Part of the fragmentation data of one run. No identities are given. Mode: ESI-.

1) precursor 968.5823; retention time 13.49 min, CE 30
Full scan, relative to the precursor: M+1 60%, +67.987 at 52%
mz,intensity
941.0301,12
434.4595,8
338.2660,9
328.9614,9
275.8216,8
149.0974,7
112.9854,100

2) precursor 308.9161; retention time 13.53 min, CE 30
mz,intensity
295.1336,4
180.8185,5
157.9296,5
152.0836,6
150.9967,4
112.9853,8
104.9538,100

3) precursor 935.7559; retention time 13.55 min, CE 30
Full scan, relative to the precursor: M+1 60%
mz,intensity
759.4184,93
351.8044,88
331.2306,91
271.7247,86
269.8979,90
255.2339,100
149.1825,90
140.1228,79
104.1044,73

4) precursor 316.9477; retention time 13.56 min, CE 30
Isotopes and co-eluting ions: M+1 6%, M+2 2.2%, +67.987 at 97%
mz,intensity
112.9854,100

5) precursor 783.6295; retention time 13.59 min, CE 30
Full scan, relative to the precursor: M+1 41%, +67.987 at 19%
mz,intensity
752.8010,43
737.6907,100
573.0475,39
424.9874,40
362.8363,49
279.2324,57
180.7865,38
127.1066,41
94.8580,43

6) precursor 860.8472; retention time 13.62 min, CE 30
mz,intensity
800.6208,10
536.3718,3
316.9479,7
311.2954,44
309.2799,23
283.2642,18
281.2487,100
279.2338,5
248.9608,16
180.9728,5
168.0428,4
112.9851,6

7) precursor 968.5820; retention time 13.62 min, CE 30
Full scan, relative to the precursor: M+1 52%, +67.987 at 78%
mz,intensity
863.9380,14
832.3897,15
560.0078,14
550.5754,15
407.3327,14
291.3187,11
168.0744,11
120.0788,11
112.9855,100

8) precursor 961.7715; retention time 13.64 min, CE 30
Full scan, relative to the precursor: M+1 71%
mz,intensity
712.2429,33
712.1704,35
408.8222,41
408.7953,50
293.2126,75
283.2646,75
281.2496,100
164.8061,37
84.0783,29

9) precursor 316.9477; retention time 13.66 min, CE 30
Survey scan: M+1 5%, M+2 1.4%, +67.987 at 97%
mz,intensity
112.9854,100

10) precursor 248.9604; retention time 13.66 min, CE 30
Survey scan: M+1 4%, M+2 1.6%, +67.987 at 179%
mz,intensity
112.9855,100

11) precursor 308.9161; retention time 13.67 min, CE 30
mz,intensity
233.5586,4
224.2947,4
173.4857,28
138.4320,4
112.9853,9
109.9607,4
104.9538,100
91.8293,4
84.4142,3
80.2833,3
77.7466,4
75.1960,3

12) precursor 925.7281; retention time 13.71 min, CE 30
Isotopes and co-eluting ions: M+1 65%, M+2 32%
mz,intensity
192.9073,90
167.8829,100
166.1836,94
129.0475,98
109.0201,99

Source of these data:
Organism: Helicoverpa armigera
Instrument: Thermo Fusion Tribrid Orbitrap
Medium: artificial diet
Time: late response (48 h)
Method: negative mode
Treatment: artificial diet (control)
Material: whole larvae
Sample: sample source: Late
Study: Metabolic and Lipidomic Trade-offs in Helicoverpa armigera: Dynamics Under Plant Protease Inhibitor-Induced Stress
